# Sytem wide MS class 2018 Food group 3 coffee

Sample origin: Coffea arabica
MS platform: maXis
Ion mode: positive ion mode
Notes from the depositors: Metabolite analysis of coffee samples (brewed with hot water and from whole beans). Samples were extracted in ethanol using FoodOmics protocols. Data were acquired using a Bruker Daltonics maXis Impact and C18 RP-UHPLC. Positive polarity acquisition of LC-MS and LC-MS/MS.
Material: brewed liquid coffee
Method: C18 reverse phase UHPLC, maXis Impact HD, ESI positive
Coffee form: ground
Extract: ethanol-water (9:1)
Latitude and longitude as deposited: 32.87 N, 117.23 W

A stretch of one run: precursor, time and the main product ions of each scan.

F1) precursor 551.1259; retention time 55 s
	163.040 100
	195.089 59
	164.041 15
	429.071 15
	315.105 13
	135.046 11
	411.058 9
	197.091 9
	196.094 8
	548.206 8
	549.253 7
	237.013 6
	145.027 4
	430.079 4

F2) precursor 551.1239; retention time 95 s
	163.040 100
	195.088 38
	197.130 18
	164.043 8
	249.027 6
	196.093 4
	135.046 4
	267.033 3

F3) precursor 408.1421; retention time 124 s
	232.073 100
	241.078 76
	217.070 49
	195.088 38
	320.107 30
	166.046 21
	204.064 21
	223.067 16
	144.038 13
	287.066 12
	269.056 12
	175.050 11
	194.081 11
	235.081 10
	153.043 10
	195.058 8
	210.079 8
	273.051 7
	196.050 6
	149.082 6
	138.067 6
	214.060 6
	251.046 4
	233.073 4
	135.031 4
	196.092 4
	255.041 4

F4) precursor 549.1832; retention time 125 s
	195.088 100
	163.039 23
	196.091 11
	138.067 5

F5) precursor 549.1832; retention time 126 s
	195.088 100
	163.039 24
	196.091 10
	138.067 6

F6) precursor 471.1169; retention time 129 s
	163.040 100
	195.088 59
	315.062 27
	135.044 22
	273.028 22
	84.961 17
	411.064 15
	429.068 15
	249.028 13
	255.020 12
	145.029 11
	297.052 10
	393.054 10
	430.077 7
	237.006 7
	213.006 6
	231.012 6
	164.043 6
	323.042 5
	281.036 5
	317.053 5
	405.066 5
	189.005 5

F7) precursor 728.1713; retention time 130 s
	377.085 100
	163.040 20
	378.088 14
	195.089 7
	374.078 3

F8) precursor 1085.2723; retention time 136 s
	377.085 100
	378.089 16
	163.039 14
	747.143 7
	379.092 5
	374.075 3

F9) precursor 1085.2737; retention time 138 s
	377.084 100
	378.089 21
	163.040 14
	747.143 6
	177.055 3

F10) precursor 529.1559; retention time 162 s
	163.039 100
	195.088 57
	145.027 11
	135.046 9
	164.043 8
	196.089 4
	138.062 3
	194.080 3

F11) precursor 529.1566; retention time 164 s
	163.040 100
	195.088 68
	164.042 12
	135.044 11
	145.028 10
	196.089 6
	138.066 5
	526.174 4
	527.167 4

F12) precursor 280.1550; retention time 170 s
	221.082 100
	177.054 48
	145.029 38
	206.057 10
	222.084 10
	149.061 7
	117.036 6
	178.058 4
	120.079 4
	146.033 3

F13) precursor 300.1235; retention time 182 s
	300.122 100
	284.091 17
	285.101 12
	228.102 8
	244.135 7
	298.147 6
	266.118 5
	169.077 5
	201.113 5
	193.051 5
	272.130 4
	298.107 4
	286.103 4
	146.065 4
	226.090 4
	270.071 3
	109.057 3
	214.088 3
	256.100 3
	172.073 3
	254.115 3
	150.086 3
	258.075 3

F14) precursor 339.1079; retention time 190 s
	147.044 100
	119.049 21
	144.083 18
	123.045 14
	163.041 13
	165.052 11
	323.157 8
	203.082 8
	117.035 7
	135.045 6
	223.112 6
	337.158 5
	137.060 5
	214.090 5
	293.127 5
	208.101 5
	202.086 4
	159.063 4
	172.069 4
	178.090 4

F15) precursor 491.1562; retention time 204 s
	137.024 100
	189.054 24
	271.098 22
	161.059 14
	297.076 8
	138.027 8
	143.049 7
	177.056 7
	207.068 6
	163.038 6
	489.185 6
	488.157 5
	120.080 5
	163.077 5
	137.056 5
	299.090 5
	272.102 4
	257.082 4
	188.070 4
	488.190 4
	242.060 4
	190.059 4
	253.084 4
	231.109 3
	263.119 3

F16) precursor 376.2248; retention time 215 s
	233.167 100
	376.226 33
	234.168 18
	374.157 14
	148.076 13
	121.090 12
	279.174 9
	235.143 8
	374.190 7
	166.089 6
	165.103 5
	191.071 5
	214.091 5
	178.051 5
	220.092 5
	264.130 5
	328.160 5
	176.073 4
	216.103 4
	257.093 4
	162.055 4
	374.126 4
	195.087 4
	261.161 4
	361.140 4
	137.062 4

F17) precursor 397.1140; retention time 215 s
	163.039 100
	135.044 18
	145.028 16
	164.042 10
	395.163 8
	255.114 5
	395.204 5
	165.052 5
	117.036 4
	174.092 4

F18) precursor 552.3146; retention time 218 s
	184.109 100
	550.256 21
	550.214 19
	163.039 14
	185.110 14
	267.148 12
	229.132 12
	550.166 12
	297.076 10
	549.219 9
	136.077 9
	86.098 7
	177.054 7
	264.112 6
	443.146 6
	280.085 6
	325.189 6
	145.029 6
	110.069 6
	149.070 5
	183.115 5
	271.100 5
	345.097 5
	167.081 5
	255.070 5
	195.091 5
	315.090 5
	201.058 5

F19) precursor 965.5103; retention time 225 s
	285.186 100
	303.196 43
	286.189 21
	304.198 8
	239.181 7
	229.123 4
	145.049 4
	163.060 4
	257.154 3

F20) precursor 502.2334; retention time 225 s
	500.195 100
	163.042 92
	500.279 68
	285.187 61
	311.093 54
	239.181 50
	189.052 48
	499.176 46
	203.054 45
	283.096 45
	259.101 43
	137.025 40
	137.063 39
	177.053 37
	147.044 35
	200.046 33
	342.124 30
	271.104 28
	312.127 28
	325.158 27
	98.099 27
	215.075 26
	240.190 26
	455.213 26
	272.134 25
	285.112 25
	314.105 25
	438.186 25

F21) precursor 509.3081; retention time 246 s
	155.082 100
	506.306 61
	240.170 56
	285.191 39
	507.306 26
	268.164 20
	152.107 20
	197.129 17
	70.067 15
	322.177 13
	379.194 12
	156.085 10
	506.205 10
	211.144 10
	86.098 9
	147.043 9
	127.088 9
	180.102 9
	345.175 8
	153.112 8
	161.061 8
	507.177 8
	407.242 7
	241.173 7
	286.191 7
	507.217 7
	163.041 7
	143.118 6

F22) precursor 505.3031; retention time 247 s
	505.303 100
	152.108 39
	180.103 26
	406.236 11
	155.084 9
	209.129 8
	141.066 7
	240.170 6
	70.067 5
	163.039 5
	203.072 5
	181.106 5
	407.239 5
	161.063 4
	285.191 4
	360.232 4
	211.147 4
	153.111 4
	268.165 3
	147.044 3
	137.060 3
	136.074 3
	502.219 3
	96.045 3
	120.083 2
	127.086 2
	195.088 2
	151.076 2

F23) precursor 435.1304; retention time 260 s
	175.040 100
	243.065 79
	193.051 56
	229.099 40
	147.045 33
	370.174 25
	201.055 21
	215.069 18
	302.113 16
	119.049 15
	244.070 15
	176.044 14
	257.089 14
	81.036 12
	433.208 9
	197.062 9
	191.075 9
	201.104 8
	433.182 8
	86.099 7
	432.147 6
	194.052 5
	230.101 5
	120.081 5
	190.087 5
	418.133 5
	163.038 5
	333.098 5

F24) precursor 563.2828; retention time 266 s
	197.129 100
	183.113 59
	225.123 34
	339.165 25
	228.135 22
	407.231 21
	452.250 19
	563.281 17
	211.108 16
	198.132 15
	392.221 13
	86.099 12
	155.121 11
	296.198 11
	561.219 8
	560.204 7
	561.269 7
	163.040 7
	166.084 6
	136.077 6
	340.166 6
	261.118 6
	408.235 6
	453.254 6
	184.118 5
	147.042 5
	560.296 5
	226.128 5

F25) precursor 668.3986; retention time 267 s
	425.205 100
	397.209 74
	538.288 47
	312.120 33
	86.098 33
	426.207 27
	398.214 21
	539.288 12
	227.175 11
	313.120 11
	241.085 10
	163.040 9
	510.292 8
	284.124 8
	199.181 7
	651.370 6
	399.216 5
	666.242 5
	665.280 5
	157.134 4
	427.210 4
	511.293 4
	652.368 3
	379.204 3
	540.286 3

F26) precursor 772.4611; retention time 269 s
	772.460 100
	770.346 9
	403.234 8
	490.262 7
	163.038 7
	769.287 6
	659.368 5
	136.075 5
	241.094 5
	613.368 4
	120.080 4
	770.491 4
	417.165 4
	769.401 4
	223.105 3
	769.868 3
	253.087 3
	491.264 3

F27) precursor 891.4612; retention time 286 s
	407.194 100
	227.103 60
	408.197 30
	390.167 25
	372.192 25
	120.082 22
	485.276 18
	199.109 15
	889.540 13
	457.281 10
	711.366 9
	486.281 8
	373.197 8
	228.105 8
	362.174 7
	389.183 6
	874.435 5
	391.170 5
	562.320 5
	889.454 4
	889.303 4
	136.074 4
	409.210 4
	86.100 3
	181.099 3
	891.451 3
	888.416 3
	70.067 3

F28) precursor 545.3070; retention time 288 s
	207.114 100
	226.120 54
	339.204 22
	151.124 21
	208.118 16
	191.070 15
	292.200 7
	227.121 5
	542.183 5
	163.038 5
	543.285 5
	543.206 5
	120.081 4
	351.124 4
	183.150 4
	136.077 4
	320.198 4
	195.083 4
	137.060 3
	545.304 3
	179.122 3
	180.137 3

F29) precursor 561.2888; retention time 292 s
	449.238 100
	336.155 37
	450.240 24
	403.230 11
	318.142 8
	290.144 7
	559.299 6
	191.071 6
	136.077 6
	177.056 6
	337.160 5
	431.225 5
	559.222 5
	404.222 4
	86.097 4
	558.213 4
	163.040 4
	204.077 4
	558.325 4
	545.190 4

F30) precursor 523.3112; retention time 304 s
	523.311 100
	410.226 80
	297.145 32
	411.233 22
	364.221 10
	521.255 9
	521.184 8
	298.147 8
	195.087 7
	256.131 7
	409.242 6
	239.121 6
	520.240 5
	257.084 5
	520.200 5
	152.083 5
